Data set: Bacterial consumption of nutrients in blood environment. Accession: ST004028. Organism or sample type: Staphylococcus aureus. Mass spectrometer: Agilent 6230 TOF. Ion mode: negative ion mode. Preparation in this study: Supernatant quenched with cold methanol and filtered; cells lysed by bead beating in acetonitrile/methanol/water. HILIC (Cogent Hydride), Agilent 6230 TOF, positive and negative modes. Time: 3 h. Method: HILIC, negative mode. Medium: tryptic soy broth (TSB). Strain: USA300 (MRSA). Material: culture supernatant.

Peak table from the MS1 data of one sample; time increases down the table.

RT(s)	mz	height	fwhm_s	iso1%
147	971.169	1.8e4	19	42
147	1037.366	8.6e3	14	48
147	766.791	8.5e3	19	-
147	289.675	8.4e3	15	-
148	873.192	2.0e4	20	38
148	717.802	1.6e4	15	-
148	851.212	6.4e3	21	-
149	826.770	2.1e4	27	13
150	482.057	2.9e4	17	-
150	747.236	2.6e4	16	-
150	551.118	1.8e4	11	-
150	965.172	9.0e3	12	-
151	668.814	2.7e4	14	-
151	583.198	1.8e4	20	-
151	777.783	1.5e4	11	-
151	686.330	7.5e3	9	47
152	649.259	5.2e4	14	29
152	505.142	4.7e4	10	21
152	655.247	3.2e4	14	38
152	619.826	2.0e4	12	-
152	867.194	1.1e4	12	-
153	523.179	4.2e4	23	-
153	453.137	4.1e4	13	21
153	652.222	2.9e4	13	51
153	543.134	2.0e4	15	26
153	679.805	1.7e4	12	-
153	394.101	1.7e4	12	-
153	551.281	1.1e4	13	-
153	672.178	9.9e3	19	-
153	748.239	9.0e3	15	-
153	1091.125	7.8e3	16	-
153	632.815	7.1e3	12	-
153	873.903	6.8e3	15	-
153	837.762	6.1e3	10	-
154	655.966	1.6e4	16	-
154	62.964	1.5e4	41	-
154	946.729	1.1e4	15	-
154	316.113	9.5e3	11	-
154	788.772	9.0e3	10	-
154	492.078	8.7e3	13	-
154	739.784	8.3e3	10	-
155	179.055	4.1e4	17	9
155	469.102	3.2e4	12	-
155	216.927	2.9e4	45	-
155	848.752	2.4e4	15	-
155	510.159	2.4e4	21	26
155	345.019	2.3e4	13	-
155	336.886	2.3e4	31	-
155	468.043	1.2e4	19	-
155	557.990	1.2e4	17	-
155	719.257	1.0e4	13	50
155	470.098	9.6e3	11	-
155	459.120	7.2e3	9	-
156	750.775	3.5e4	17	-
156	434.863	3.1e4	33	-
156	652.798	3.1e4	27	-
156	519.158	3.1e4	10	24
156	536.007	2.9e4	15	-
156	439.040	2.5e4	8	-
156	512.071	2.4e4	15	-
156	323.029	2.4e4	15	-
156	524.177	1.7e4	25	-
156	578.195	1.7e4	14	27
156	651.096	1.2e4	27	-
156	584.181	1.1e4	6	45
156	735.226	1.0e4	22	-
156	581.828	8.7e3	10	-
156	509.146	8.5e3	11	-
156	576.180	8.5e3	10	-
156	570.837	8.5e3	11	-
156	775.925	8.4e3	13	-
156	690.796	7.3e3	7	-
156	542.150	6.3e3	33	-
157	242.076	4.9e4	11	-
157	546.205	2.7e4	9	24
157	372.082	1.7e4	11	-
157	164.956	1.2e4	53	-
157	377.053	1.2e4	15	-
157	816.341	1.1e4	7	47
157	712.262	8.0e3	20	-
157	243.074	7.0e3	11	-
158	380.085	3.8e4	10	-
158	463.132	2.9e4	10	26
158	553.120	2.0e4	19	-
158	504.054	1.5e4	20	-
158	516.228	1.3e4	11	-
158	402.996	1.1e4	18	-
158	475.030	1.1e4	28	-
158	326.988	1.0e4	14	-
158	558.149	9.8e3	13	-
158	264.936	9.4e3	40	-
158	188.004	8.5e3	6	-
158	436.156	8.2e3	7	-
158	290.086	7.8e3	27	-
158	792.316	7.3e3	12	-
158	541.226	7.1e3	10	-
158	496.931	6.8e3	18	-
158	284.915	6.7e3	16	-
158	440.038	6.7e3	9	-
159	406.075	4.9e4	27	18
